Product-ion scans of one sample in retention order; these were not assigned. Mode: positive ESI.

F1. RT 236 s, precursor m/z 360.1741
strong (>30%): 360.178 357.667
medium (5-30%): 347.169 349.190 233.067 358.170

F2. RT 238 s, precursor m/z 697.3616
strong (>30%): 697.362
weak (<5%): 677.381

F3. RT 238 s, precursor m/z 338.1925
strong (>30%): 277.094 315.152 251.080 207.055 89.060 133.087

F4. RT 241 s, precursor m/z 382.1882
strong (>30%): 382.185
medium (5-30%): 305.157 89.060 331.172 379.685 347.162 375.205 87.045 183.076 251.079

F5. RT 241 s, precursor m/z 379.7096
strong (>30%): 133.084 347.161 89.060 99.045 357.173 331.172 69.034 277.095 261.127 349.177

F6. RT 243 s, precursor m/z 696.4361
strong (>30%): 133.084 177.113 679.411
medium (5-30%): 89.060 696.439 221.138 680.421 353.212 309.187 87.043

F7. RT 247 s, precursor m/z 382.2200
strong (>30%): 183.149 156.137
medium (5-30%): 89.060 218.098 177.113 72.082 251.081 157.138 133.084 240.110

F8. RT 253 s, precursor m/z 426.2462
strong (>30%): 133.084 89.059 177.112
medium (5-30%): 403.211 144.076 305.161 393.207 87.045

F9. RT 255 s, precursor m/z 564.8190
strong (>30%): 133.085 89.060 393.205 437.228 261.127 87.039
medium (5-30%): 349.181

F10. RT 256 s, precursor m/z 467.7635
strong (>30%): 89.059 133.085 305.157 393.210 111.043 391.200 129.053 419.225 435.234 463.251

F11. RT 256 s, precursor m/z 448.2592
strong (>30%): 89.061 133.083 144.076 177.109 218.102 89.040 122.066
medium (5-30%): 188.105

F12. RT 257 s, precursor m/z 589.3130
strong (>30%): 589.312
medium (5-30%): 586.303 133.084 586.809 393.209 587.310 437.235 349.181
weak (<5%): 89.058 261.127

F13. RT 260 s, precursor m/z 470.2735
strong (>30%): 133.086 177.110 89.058 240.107

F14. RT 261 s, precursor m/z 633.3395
strong (>30%): 633.338
medium (5-30%): 630.331 630.829 631.334 133.085 437.236 89.059
weak (<5%): 393.206 349.180 305.155

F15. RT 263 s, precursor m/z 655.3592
strong (>30%): 655.351
medium (5-30%): 652.343 652.844 133.085 653.346 481.261
weak (<5%): 393.211 89.060 437.235 305.157

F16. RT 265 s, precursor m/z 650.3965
strong (>30%): 133.085 89.059 393.214 481.262 305.155 437.234
medium (5-30%): 177.112 349.183 287.147 569.313

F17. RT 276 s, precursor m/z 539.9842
strong (>30%): 133.085 89.060 481.262 525.290
medium (5-30%): 393.207 437.236 305.159 87.042 177.110 137.060

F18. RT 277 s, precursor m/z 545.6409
strong (>30%): 133.084 481.261 437.234 525.288 89.060 349.184 393.205 177.112 305.157
medium (5-30%): 526.288

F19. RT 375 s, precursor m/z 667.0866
strong (>30%): 622.030
medium (5-30%): 623.029 544.510 526.497
weak (<5%): 540.009

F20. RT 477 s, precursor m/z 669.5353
strong (>30%): 544.510 526.501 545.512
medium (5-30%): 622.032 274.253 527.503 348.322 257.227 288.267 546.511

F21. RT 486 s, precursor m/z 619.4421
strong (>30%): 619.440 540.007
medium (5-30%): 477.991 558.017 475.996 393.970 455.988 415.973 184.073 541.008

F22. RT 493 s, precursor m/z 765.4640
strong (>30%): 184.072 765.461
medium (5-30%): 623.508 309.280 505.393 624.508 185.074 506.387 165.095 341.310

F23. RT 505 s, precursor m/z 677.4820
strong (>30%): 184.073 677.483
weak (<5%): 148.011 185.074 186.070

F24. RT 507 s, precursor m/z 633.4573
strong (>30%): 633.459
weak (<5%): 353.266 184.074

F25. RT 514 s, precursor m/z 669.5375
strong (>30%): 544.510 526.500 545.512
medium (5-30%): 527.501 288.270 622.033 348.330 334.312 546.522 95.087

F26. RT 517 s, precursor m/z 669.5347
strong (>30%): 544.511 526.499 545.512
medium (5-30%): 527.508 546.519 622.030 288.267 348.329 257.228 528.511

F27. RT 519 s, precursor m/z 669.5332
strong (>30%): 544.511 526.500 545.510
medium (5-30%): 546.521 622.028 527.504 348.329 528.516 334.309 667.516

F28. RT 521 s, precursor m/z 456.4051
strong (>30%): 456.406 85.029
medium (5-30%): 397.334 144.102 398.339

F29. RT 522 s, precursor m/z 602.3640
strong (>30%): 602.366
medium (5-30%): 309.279 310.287

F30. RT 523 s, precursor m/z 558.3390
strong (>30%): 558.339
medium (5-30%): 309.282 310.281
weak (<5%): 69.034 149.136 555.332

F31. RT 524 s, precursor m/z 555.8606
strong (>30%): 309.279
medium (5-30%): 310.283 553.266 554.267 135.115

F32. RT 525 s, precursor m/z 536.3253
strong (>30%): 536.325 309.278
medium (5-30%): 310.289

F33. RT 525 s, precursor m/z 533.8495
strong (>30%): 309.280
medium (5-30%): 310.279 119.083

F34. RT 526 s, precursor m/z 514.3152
strong (>30%): 514.313 309.279

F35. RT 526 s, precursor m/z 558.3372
strong (>30%): 309.279 558.339
medium (5-30%): 310.280

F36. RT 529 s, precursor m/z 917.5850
strong (>30%): 917.584
medium (5-30%): 184.073 309.280
weak (<5%): 310.287 655.574

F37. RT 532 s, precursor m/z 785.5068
strong (>30%): 184.073
medium (5-30%): 785.506 185.076
weak (<5%): 597.491 598.493 313.271 186.079 649.517

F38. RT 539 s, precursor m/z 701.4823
strong (>30%): 701.483 184.072
weak (<5%): 574.521 311.288 95.086 185.077 699.470 309.284 581.508 124.999

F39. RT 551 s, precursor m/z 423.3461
strong (>30%): 423.347
medium (5-30%): 242.284 390.349
weak (<5%): 184.130 391.353

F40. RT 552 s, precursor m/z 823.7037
strong (>30%): 184.073 423.345
medium (5-30%): 424.349 820.587 185.076 821.591
weak (<5%): 425.354 186.077 146.982 769.483

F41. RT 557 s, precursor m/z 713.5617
strong (>30%): 588.537 570.526 589.534 184.074
medium (5-30%): 299.273 571.528 575.506 221.228 572.530 350.304

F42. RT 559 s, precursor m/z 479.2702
strong (>30%): 479.271

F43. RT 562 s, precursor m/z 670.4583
strong (>30%): 670.458 193.158 544.507 546.525
medium (5-30%): 528.516 544.478 526.499 276.268 545.513 288.269

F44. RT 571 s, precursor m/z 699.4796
strong (>30%): 699.477
medium (5-30%): 184.073 572.542
weak (<5%): 573.544 554.530 505.335 389.251 563.384 621.421 555.535

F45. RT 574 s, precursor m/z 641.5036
strong (>30%): 516.480 498.469 517.482
medium (5-30%): 260.236 499.471 334.311 518.487 516.419 500.475
weak (<5%): 123.117

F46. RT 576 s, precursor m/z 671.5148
strong (>30%): 546.490 547.492 528.477
medium (5-30%): 350.305 274.252 529.484 179.178 257.226 544.507 548.489

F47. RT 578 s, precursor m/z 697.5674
strong (>30%): 572.542 554.532 573.544
medium (5-30%): 555.537 316.300 221.226 334.313 299.273 574.542 95.086

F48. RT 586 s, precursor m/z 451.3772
strong (>30%): 451.377
weak (<5%): 270.320

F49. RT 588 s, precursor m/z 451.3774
strong (>30%): 451.375

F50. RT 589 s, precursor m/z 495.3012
strong (>30%): 495.301
weak (<5%): 363.204

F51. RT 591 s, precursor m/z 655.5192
strong (>30%): 530.495 512.485 531.497
medium (5-30%): 334.311 274.254 513.489 257.226 532.508 179.178 81.071

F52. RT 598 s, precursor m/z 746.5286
strong (>30%): 359.258 184.072
medium (5-30%): 392.292 609.524 307.301 360.262 294.317 623.504 95.085 466.330

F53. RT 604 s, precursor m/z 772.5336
strong (>30%): 184.073 359.258
medium (5-30%): 772.532 601.519 635.542 729.483 418.308 164.008
weak (<5%): 185.075 631.511

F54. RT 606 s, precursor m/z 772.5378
strong (>30%): 184.073 359.259
medium (5-30%): 772.537 635.543 418.309 729.484 360.264 164.007 601.520 185.076

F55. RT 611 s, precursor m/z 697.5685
strong (>30%): 184.073 572.543
medium (5-30%): 554.529 573.544 555.535 316.301 262.254 337.270 95.085
weak (<5%): 334.319

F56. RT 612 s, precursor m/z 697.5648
strong (>30%): 184.072 572.542
medium (5-30%): 573.543 554.531 555.534 316.301 221.229 337.273
weak (<5%): 334.313 575.506

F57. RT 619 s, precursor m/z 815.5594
strong (>30%): 184.073 815.563 677.551
medium (5-30%): 678.558 627.531 626.527 812.613 185.075
weak (<5%): 124.999 104.107

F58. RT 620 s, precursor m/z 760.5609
strong (>30%): 184.073 623.540
medium (5-30%): 335.259 624.545 385.276 336.262 354.281 85.101 617.518 168.077

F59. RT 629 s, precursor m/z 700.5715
strong (>30%): 184.073
medium (5-30%): 264.268 572.541 573.540 185.078 554.536
weak (<5%): 265.272 520.502 575.501 555.530

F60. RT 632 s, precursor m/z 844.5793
strong (>30%): 844.584 184.073
medium (5-30%): 703.559
weak (<5%): 157.103 704.577 621.411 563.373 679.451 389.252 785.521

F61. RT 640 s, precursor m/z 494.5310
strong (>30%): 494.531
medium (5-30%): 187.036 453.336 242.252 492.551
weak (<5%): 336.804 264.266 284.298

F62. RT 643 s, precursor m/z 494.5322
strong (>30%): 494.531
medium (5-30%): 478.498
weak (<5%): 492.554 479.506 187.036 242.251 336.801 264.266 270.280 363.795

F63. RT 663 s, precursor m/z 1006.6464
strong (>30%): 1006.646
medium (5-30%): 309.277 307.263
weak (<5%): 310.280 569.400 1004.166 481.262 525.301 305.159 1004.682

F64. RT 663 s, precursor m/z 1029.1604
strong (>30%): 1029.158
medium (5-30%): 309.279 307.262 941.606 310.281 133.084 941.104
weak (<5%): 942.107 308.269 1027.650

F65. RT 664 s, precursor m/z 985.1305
strong (>30%): 985.130
medium (5-30%): 309.279 307.265 901.603
weak (<5%): 308.271 902.104 310.280 983.195 902.598

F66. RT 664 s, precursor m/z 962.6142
strong (>30%): 962.614
medium (5-30%): 309.278 307.263 310.280 799.543
weak (<5%): 959.630

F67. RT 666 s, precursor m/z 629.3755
strong (>30%): 629.375 629.095 628.762
medium (5-30%): 629.566 629.775 628.428
weak (<5%): 628.080 629.484

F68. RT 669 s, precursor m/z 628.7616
strong (>30%): 628.761
medium (5-30%): 346.315

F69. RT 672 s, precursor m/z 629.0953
strong (>30%): 629.096
medium (5-30%): 530.380
weak (<5%): 586.438 474.313

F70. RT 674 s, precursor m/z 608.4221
strong (>30%): 608.422
weak (<5%): 605.414

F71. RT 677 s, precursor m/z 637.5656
strong (>30%): 637.567
weak (<5%): 635.520

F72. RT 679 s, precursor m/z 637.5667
strong (>30%): 637.568
medium (5-30%): 339.287 635.523
weak (<5%): 634.523

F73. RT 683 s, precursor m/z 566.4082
strong (>30%): 566.410
weak (<5%): 264.261 563.368 310.314 262.251 563.489

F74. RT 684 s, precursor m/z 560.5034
strong (>30%): 560.502
medium (5-30%): 262.254

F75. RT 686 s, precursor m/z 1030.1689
strong (>30%): 1030.167
medium (5-30%): 309.279 310.283 942.119 950.618 951.123
weak (<5%): 942.615 1027.685 964.127 1028.168

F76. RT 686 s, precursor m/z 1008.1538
strong (>30%): 1008.155 309.280
medium (5-30%): 310.282
weak (<5%): 920.602 920.100 929.111 928.608 921.101 1005.669 133.084

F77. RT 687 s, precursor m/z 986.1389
strong (>30%): 986.141
medium (5-30%): 309.280 310.282
weak (<5%): 898.584 906.586 983.664 950.620 898.094 899.083 919.599

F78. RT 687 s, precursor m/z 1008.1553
strong (>30%): 1008.153
medium (5-30%): 309.278 310.282
weak (<5%): 920.603 920.097 928.603 929.108 942.112 1005.673 1006.172

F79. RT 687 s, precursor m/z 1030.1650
strong (>30%): 1030.166
medium (5-30%): 309.279 942.617 942.114 310.282
weak (<5%): 943.121 963.627 964.126 950.617 941.612

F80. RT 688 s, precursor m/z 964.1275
strong (>30%): 964.127
medium (5-30%): 309.280 960.653 961.158 310.283 960.141
weak (<5%): 961.652 962.161 876.071 133.085

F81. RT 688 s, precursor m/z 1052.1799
strong (>30%): 1052.179
medium (5-30%): 964.127 309.279 964.627 965.127 963.623 985.640 310.283 986.136
weak (<5%): 986.643

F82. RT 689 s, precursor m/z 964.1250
strong (>30%): 964.127
medium (5-30%): 309.279 960.658 310.283
weak (<5%): 960.145 961.159 961.660 962.166 884.584 898.092

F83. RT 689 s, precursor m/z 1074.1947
strong (>30%): 1074.195 986.143 986.641
medium (5-30%): 309.279 987.144 1008.151 985.645 1007.651 1008.657 964.125

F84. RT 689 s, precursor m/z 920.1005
strong (>30%): 920.101
medium (5-30%): 309.280 310.283
weak (<5%): 133.085 917.638 437.237 918.116 265.253 587.470 917.119

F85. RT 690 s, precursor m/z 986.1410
strong (>30%): 986.140
medium (5-30%): 309.279
weak (<5%): 310.282 898.087 898.592 919.593 920.098 133.086 983.668 906.589

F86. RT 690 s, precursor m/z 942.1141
strong (>30%): 942.113
medium (5-30%): 309.279 310.282
weak (<5%): 919.597 265.252 133.087 939.629 862.561 939.134 875.572

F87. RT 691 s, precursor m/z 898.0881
strong (>30%): 898.087
medium (5-30%): 309.278 310.283
weak (<5%): 265.255 895.603 311.282 895.105 266.253 177.112 481.255

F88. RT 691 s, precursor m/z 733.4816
strong (>30%): 733.483 184.073
medium (5-30%): 309.279 307.266
weak (<5%): 310.282 308.262 679.766 730.478 185.071 709.124

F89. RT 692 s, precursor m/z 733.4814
strong (>30%): 733.481 184.073
medium (5-30%): 309.281 307.264
weak (<5%): 310.285 709.108 708.799 185.080 613.485 184.027

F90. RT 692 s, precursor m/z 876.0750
strong (>30%): 876.074
medium (5-30%): 309.278 310.281
weak (<5%): 639.497 873.579 873.074 640.509 872.572 283.264 437.242

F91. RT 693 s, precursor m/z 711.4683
strong (>30%): 711.467
medium (5-30%): 709.119 309.278 708.776 640.503 709.446
weak (<5%): 307.266 641.505 709.787 310.280

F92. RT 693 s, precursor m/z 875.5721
strong (>30%): 875.572
medium (5-30%): 309.279
weak (<5%): 310.283 265.251 873.084 873.580 639.500 311.286 872.591 809.546

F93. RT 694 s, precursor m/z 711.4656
strong (>30%): 711.466
medium (5-30%): 709.116 709.451 309.280 708.783 307.264 640.504
weak (<5%): 709.777 694.476

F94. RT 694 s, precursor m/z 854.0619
strong (>30%): 854.061
medium (5-30%): 309.279
weak (<5%): 310.282 796.835 797.502 797.165 852.532 265.249 818.541 797.839

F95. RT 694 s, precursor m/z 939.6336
strong (>30%): 309.279 853.561 854.062
medium (5-30%): 854.561 310.282 876.077 855.063 875.571 939.632 481.266

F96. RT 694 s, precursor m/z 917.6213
strong (>30%): 309.279
medium (5-30%): 310.281 832.047 831.550 854.058 832.544 853.562 133.086 917.616 875.580

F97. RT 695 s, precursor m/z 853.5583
strong (>30%): 853.559
medium (5-30%): 309.278
weak (<5%): 310.282 797.171 851.582 247.242 133.078 265.250 767.484 851.535

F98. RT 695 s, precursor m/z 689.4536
strong (>30%): 689.452
medium (5-30%): 309.283
weak (<5%): 307.265 686.435 184.077

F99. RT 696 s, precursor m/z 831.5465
strong (>30%): 831.546
medium (5-30%): 309.278 310.282
weak (<5%): 639.502 133.086 216.922 829.604 647.501

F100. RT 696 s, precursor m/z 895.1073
strong (>30%): 309.278
medium (5-30%): 310.280 810.036 809.532 133.084 437.245 832.045 265.250 831.540 481.274

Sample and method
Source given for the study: food metagenome
Mass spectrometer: maXis
Method: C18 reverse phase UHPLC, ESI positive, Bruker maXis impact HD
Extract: ethanol-water (19:1)
Setting: solid material, frozen
Material: Pork_bacon_NS_as_to_fresh_smoked_or_cured_cooked
Data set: GFOP - Food - Beverage - Data set 1
Repository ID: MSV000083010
